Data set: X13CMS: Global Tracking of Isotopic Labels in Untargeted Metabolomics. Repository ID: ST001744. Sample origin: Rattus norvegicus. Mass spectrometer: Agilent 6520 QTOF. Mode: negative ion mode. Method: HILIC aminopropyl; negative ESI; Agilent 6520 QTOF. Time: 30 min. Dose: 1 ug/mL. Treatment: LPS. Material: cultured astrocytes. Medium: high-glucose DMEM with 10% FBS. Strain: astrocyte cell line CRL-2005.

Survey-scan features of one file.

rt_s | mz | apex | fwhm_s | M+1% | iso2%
1113 | 528.981 | 2.8e4 | 83 | - | -
1115 | 280.977 | 8.6e4 | 82 | 8 | 33
1115 | 584.941 | 2.5e4 | 55 | 17 | 67
1115 | 666.942 | 2.4e4 | 56 | 24 | -
1116 | 420.937 | 2.6e4 | 55 | 12 | -
1118 | 502.939 | 2.3e4 | 56 | 14 | 69
1118 | 200.971 | 1.3e4 | 103 | - | -
1119 | 198.974 | 3.5e4 | 104 | - | -
1119 | 338.934 | 3.1e4 | 83 | 9 | 67
1121 | 116.972 | 3.0e5 | 114 | - | -
1121 | 422.936 | 1.7e4 | 59 | 12 | -
1122 | 118.969 | 9.3e4 | 114 | - | -
1123 | 256.932 | 1.6e4 | 91 | - | -
1137 | 610.058 | 1.5e4 | 27 | - | -
1138 | 692.054 | 1.1e4 | 24 | 35 | -
1140 | 364.057 | 3.9e4 | 30 | - | -
1141 | 446.059 | 3.8e4 | 29 | - | -
1141 | 566.037 | 1.2e4 | 34 | - | -
1142 | 282.055 | 4.1e4 | 33 | 13 | -
1142 | 528.060 | 2.4e4 | 31 | - | -
1142 | 402.034 | 2.1e4 | 34 | - | -
1142 | 484.036 | 1.6e4 | 34 | - | -
1143 | 320.033 | 2.1e4 | 37 | - | -
1144 | 190.014 | 2.3e4 | 35 | 7 | -
1144 | 200.053 | 1.9e5 | 37 | 8 | -
1144 | 422.014 | 1.3e4 | 44 | - | -
1145 | 156.027 | 6.2e4 | 35 | - | -
1146 | 131.984 | 3.2e4 | 37 | - | -
1146 | 238.029 | 1.4e4 | 35 | - | -
1146 | 340.013 | 1.3e4 | 43 | - | -
1148 | 176.008 | 9.4e4 | 42 | - | -
1148 | 377.991 | 1.1e4 | 39 | - | -
1149 | 178.006 | 3.3e4 | 41 | - | -
1151 | 74.025 | 7.1e4 | 38 | - | -
1152 | 259.089 | 9.8e4 | 29 | 11 | -
1152 | 108.012 | 3.4e4 | 38 | - | -
1152 | 249.049 | 2.2e4 | 33 | - | -
1152 | 133.980 | 1.1e4 | 37 | - | -
1153 | 215.061 | 3.9e4 | 23 | 9 | -
1153 | 119.048 | 2.0e4 | 47 | 14 | -
